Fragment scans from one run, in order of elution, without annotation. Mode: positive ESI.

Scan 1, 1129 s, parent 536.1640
147.066 21
149.045 34
221.084 12
223.064 8
281.051 100
299.062 44
326.966 14
341.018 16
344.976 10
415.037 42

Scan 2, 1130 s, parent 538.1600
281.095 8
282.059 4
283.050 10
505.134 33
521.100 100

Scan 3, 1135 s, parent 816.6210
478.368 24
502.348 81
675.641 35
757.591 18
758.659 100
780.641 39
781.753 27
797.720 11
798.642 15
799.684 19

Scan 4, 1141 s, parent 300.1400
199.103 9
210.208 6
240.206 17
243.175 16
245.111 9
255.272 14
271.135 7
282.275 35
283.290 100
284.157 10

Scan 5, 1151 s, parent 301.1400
133.096 6
137.128 5
173.033 7
227.206 5
240.278 100
242.786 6
245.118 28
255.113 4
283.273 32
286.245 6

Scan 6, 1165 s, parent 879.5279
181.026 15
313.121 24
369.183 36
391.225 26
557.208 30
579.382 100
580.386 37
613.270 56
614.274 19
669.333 27

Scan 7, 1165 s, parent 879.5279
579.570 100
613.278 15
669.363 36
670.267 5
823.490 33
824.347 6

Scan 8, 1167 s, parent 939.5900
579.381 50
580.384 100
581.388 53
613.268 17
614.272 40
615.277 16
669.329 16
670.335 45
671.340 24
880.536 10

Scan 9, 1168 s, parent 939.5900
879.723 15
880.567 100
881.503 36

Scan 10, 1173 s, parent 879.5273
181.026 7
313.120 14
369.182 23
391.224 16
523.318 3
557.207 22
579.381 100
613.268 53
669.331 29

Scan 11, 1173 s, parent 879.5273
579.409 100
613.290 9
669.396 24
823.517 25

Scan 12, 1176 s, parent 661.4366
493.250 23
549.312 81
605.375 100
661.438 48

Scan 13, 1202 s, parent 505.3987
420.110 17
445.164 29
446.199 18
447.272 41
473.352 24
487.417 79
488.403 72
489.543 17
496.879 100
497.496 27

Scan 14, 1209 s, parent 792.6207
104.107 4
184.073 24
250.253 10
262.253 100
264.268 3
280.263 10
478.329 8
614.623 4
630.618 3

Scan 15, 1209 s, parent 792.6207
262.290 45
478.420 12
600.752 4
612.635 100
614.778 14
630.694 35
651.590 16
664.081 6
734.655 16
774.661 12

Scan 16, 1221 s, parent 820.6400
184.050 50
478.350 4
504.399 6
651.600 5
760.802 3
761.585 12
762.661 66
782.563 100
783.584 32
803.446 8

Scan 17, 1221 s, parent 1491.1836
731.648 51
745.710 3
760.649 73
774.665 8
943.702 100

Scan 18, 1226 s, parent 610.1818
147.066 7
149.045 12
221.084 34
266.999 16
281.051 24
285.009 16
299.062 10
355.070 100
400.984 16
415.037 11

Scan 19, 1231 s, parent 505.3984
107.093 29
119.964 23
163.015 42
187.983 25
205.027 25
244.979 23
275.736 24
357.669 28
446.275 100

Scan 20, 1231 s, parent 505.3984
225.028 19
412.728 22
424.960 22
445.208 23
446.313 54
447.250 68
487.383 74
488.313 100
494.421 15
497.105 81

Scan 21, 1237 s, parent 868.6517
146.982 87
504.345 19
506.359 43
526.328 100
600.509 17
603.534 24
625.515 79
649.508 19
749.506 54
808.580 36

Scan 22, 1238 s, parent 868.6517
504.359 7
506.453 10
526.373 28
783.673 19
808.690 55
809.693 13
810.693 100
832.682 11
833.738 7

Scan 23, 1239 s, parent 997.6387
245.093 12
309.279 5
339.289 21
401.208 22
526.327 3
639.437 100
640.440 5

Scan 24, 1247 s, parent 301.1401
188.890 5
201.192 7
240.279 100
241.190 14
245.124 34
255.312 5
259.272 7
265.300 9

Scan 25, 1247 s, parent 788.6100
125.000 4
184.073 100
185.077 24
186.077 10

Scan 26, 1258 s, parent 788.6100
184.038 100
185.046 25
186.056 8

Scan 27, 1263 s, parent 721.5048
184.083 27
255.121 12
550.512 15
595.196 19
597.658 18
607.585 17
650.444 12
661.696 15
663.308 100
704.503 12

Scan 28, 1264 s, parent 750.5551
184.073 100
185.077 24
186.078 11

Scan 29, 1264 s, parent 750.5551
184.049 96
185.034 23
186.126 4
364.286 7
625.611 6
626.458 12
663.414 16
664.490 6
731.931 4
750.560 100

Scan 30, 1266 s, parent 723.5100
415.120 3
599.689 7
607.485 6
608.446 5
663.540 73
664.485 100
704.434 4
705.605 24
706.543 17

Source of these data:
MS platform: LTQ Velos ETD
Study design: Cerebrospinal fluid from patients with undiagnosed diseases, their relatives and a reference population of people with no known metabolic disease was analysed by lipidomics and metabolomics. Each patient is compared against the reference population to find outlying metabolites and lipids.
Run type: pooled QC
Method: LC-MS/MS lipidomics, positive mode
Study: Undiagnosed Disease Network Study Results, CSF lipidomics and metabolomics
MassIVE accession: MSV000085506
